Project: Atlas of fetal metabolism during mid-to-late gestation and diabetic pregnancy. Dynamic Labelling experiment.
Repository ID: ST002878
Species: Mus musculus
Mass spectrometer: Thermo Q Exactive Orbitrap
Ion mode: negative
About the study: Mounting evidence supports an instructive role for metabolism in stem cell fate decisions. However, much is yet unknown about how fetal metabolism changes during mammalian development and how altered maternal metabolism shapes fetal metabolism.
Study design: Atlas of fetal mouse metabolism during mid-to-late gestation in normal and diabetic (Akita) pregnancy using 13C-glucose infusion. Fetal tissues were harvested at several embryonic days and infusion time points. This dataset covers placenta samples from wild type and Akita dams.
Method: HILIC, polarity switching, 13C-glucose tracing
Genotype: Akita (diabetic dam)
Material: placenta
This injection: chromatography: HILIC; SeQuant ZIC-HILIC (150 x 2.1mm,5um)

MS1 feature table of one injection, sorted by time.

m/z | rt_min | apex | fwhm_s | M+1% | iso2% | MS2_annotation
121.0281 | 2.06 | 1.3e7 | 10 | - | - |
201.1232 | 2.06 | 5.1e6 | 13 | - | - |
186.1122 | 2.06 | 2.3e6 | 13 | - | - |
101.0594 | 2.06 | 2.3e6 | 13 | 5 | - |
178.0496 | 2.06 | 2.0e6 | 18 | - | - |
117.0543 | 2.06 | 1.7e6 | 10 | - | - |
192.0653 | 2.06 | 1.6e6 | 13 | - | - |
115.0386 | 2.06 | 1.2e6 | 13 | - | - |
235.1077 | 2.06 | 6.1e5 | 10 | - | - |
156.0652 | 2.06 | 3.6e5 | 13 | - | - |
144.0440 | 2.06 | 2.7e5 | 13 | - | - |
134.0597 | 2.06 | 2.2e5 | 16 | - | - |
166.0529 | 2.17 | 3.9e6 | 136 | - | - |
228.9307 | 2.17 | 3.6e5 | 60 | - | - |
162.9589 | 2.17 | 2.3e5 | 76 | - | - |
188.9850 | 2.28 | 6.3e5 | 10 | - | - |
148.9994 | 2.28 | 2.8e5 | 13 | 4 | - |
210.0066 | 2.28 | 2.5e5 | 26 | 5 | 5 |
194.0116 | 2.34 | 2.6e5 | 26 | 7 | 5 |
134.0458 | 2.45 | 2.2e5 | 26 | 5 | - |
125.0342 | 2.56 | 2.3e5 | 33 | 5 | - |
204.0654 | 2.72 | 3.9e5 | 27 | 11 | - |
87.0073 | 2.89 | 5.3e5 | 23 | - | - |
212.0011 | 2.95 | 4.3e6 | 13 | 8 | 4 |
94.9792 | 2.95 | 1.7e6 | 20 | - | - |
218.1022 | 3.05 | 2.4e6 | 63 | 9 | 1 |
89.0229 | 3.05 | 1.6e6 | 10 | - | - |
110.9743 | 3.11 | 2.8e5 | 13 | - | - |
166.0166 | 3.17 | 2.0e6 | 29 | 4 | 4 |
92.0330 | 3.22 | 4.6e6 | 10 | - | - |
111.0185 | 3.27 | 1.1e6 | 16 | 4 | - |
181.0492 | 3.27 | 1.0e6 | 23 | 10 | - |
196.0272 | 3.27 | 2.2e5 | 29 | - | - |
90.0262 | 3.43 | 8.5e6 | 20 | 12 | 3 |
103.0386 | 3.43 | 7.4e5 | 78 | - | - |
244.9047 | 3.43 | 2.1e5 | 98 | - | - |
92.0329 | 3.49 | 3.5e7 | 26 | 0 | 1 |
89.0257 | 3.49 | 1.3e6 | 26 | 11 | 79 |
89.0205 | 3.49 | 1.0e6 | 26 | - | - |
87.0073 | 3.49 | 7.7e5 | 26 | - | - |
89.0188 | 3.49 | 3.7e5 | 19 | - | - |
89.0181 | 3.49 | 2.7e5 | 16 | - | - |
89.0229 | 3.54 | 1.8e8 | 23 | 0 | 2 |
90.0262 | 3.54 | 9.5e6 | 29 | 11 | 2 |
190.0506 | 3.54 | 3.4e6 | 23 | 5 | 2 | C10H8NO3-
115.0190 | 3.54 | 2.4e5 | 26 | - | - |
187.0405 | 3.59 | 1.2e7 | 23 | 9 | 4 |
186.0441 | 3.59 | 2.9e6 | 23 | 12 | 37 |
189.0542 | 3.59 | 9.0e5 | 23 | - | - |
204.9120 | 3.59 | 3.4e5 | 90 | - | - |
193.0607 | 3.59 | 2.9e5 | 23 | - | - |
89.0262 | 3.65 | 1.1e6 | 23 | - | - |
89.0271 | 3.65 | 3.1e5 | 26 | - | - |
134.0456 | 3.65 | 2.0e5 | 39 | - | - |
317.1242 | 3.70 | 3.0e5 | 29 | 16 | - |
164.0703 | 3.81 | 1.2e7 | 13 | 9 | - |
152.0008 | 3.81 | 2.0e6 | 23 | 3 | 4 |
147.0437 | 3.81 | 9.7e5 | 13 | - | - |
128.0338 | 3.81 | 6.6e5 | 13 | - | - |
249.0483 | 3.81 | 3.9e5 | 10 | - | - |
112.0502 | 3.86 | 2.6e5 | 26 | 5 | - |
111.0186 | 3.97 | 6.4e5 | 19 | 5 | - |
217.0818 | 3.97 | 3.3e5 | 33 | 11 | - |
126.9036 | 4.03 | 3.1e5 | 13 | - | - |
130.0859 | 4.13 | 6.5e6 | 10 | - | - |
94.9791 | 4.13 | 1.9e6 | 64 | - | - |
135.0297 | 4.13 | 1.6e6 | 19 | 5 | - |
166.0529 | 4.24 | 2.9e6 | 90 | - | - |
128.0339 | 4.24 | 2.6e6 | 23 | 5 | - |
146.0444 | 4.24 | 1.4e6 | 26 | 5 | - |
160.0600 | 4.24 | 3.1e5 | 16 | - | - |
116.0338 | 4.24 | 2.1e5 | 26 | - | - |
190.0497 | 4.24 | 2.1e5 | 19 | 11 | - |
130.0858 | 4.35 | 2.0e7 | 22 | 7 | - |
94.9792 | 4.35 | 2.0e6 | 13 | - | - |
193.0704 | 4.35 | 1.9e6 | 22 | 7 | 2 |
124.9900 | 4.35 | 1.7e6 | 13 | - | - |
189.0391 | 4.35 | 7.5e5 | 19 | 8 | - |
142.0858 | 4.35 | 2.3e5 | 25 | 7 | - |
101.0230 | 4.40 | 2.1e5 | 28 | - | - |
85.0280 | 4.51 | 2.4e5 | 22 | - | - |
129.0179 | 4.56 | 4.0e6 | 19 | 5 | - |
148.0423 | 4.56 | 3.8e6 | 15 | 5 | 4 |
191.0184 | 4.56 | 1.9e6 | 19 | 6 | 1 |
305.0282 | 4.61 | 2.6e5 | 24 | - | - |
267.0726 | 4.66 | 4.9e6 | 21 | 11 | 1 |
184.0965 | 4.66 | 1.1e6 | 18 | 9 | - |
202.1072 | 4.71 | 2.2e5 | 39 | 13 | - |
116.0702 | 4.76 | 1.2e7 | 26 | 5 | - |
203.0813 | 4.76 | 5.3e6 | 18 | 12 | - |
166.0529 | 4.76 | 3.0e6 | 33 | - | - |
178.0707 | 4.76 | 1.4e6 | 23 | 7 | - |
241.0373 | 4.76 | 9.0e5 | 18 | 11 | 6 |
225.0633 | 4.76 | 2.5e5 | 18 | 12 | - |
169.0968 | 4.81 | 2.0e6 | 26 | 9 | - |
102.0546 | 4.81 | 4.3e5 | 26 | - | - |
216.0977 | 4.81 | 3.0e5 | 20 | 9 | - |
152.9943 | 4.81 | 2.4e5 | 17 | - | - |
175.0710 | 4.86 | 6.7e5 | 20 | 6 | - |
145.0603 | 4.86 | 3.0e5 | 26 | - | - |
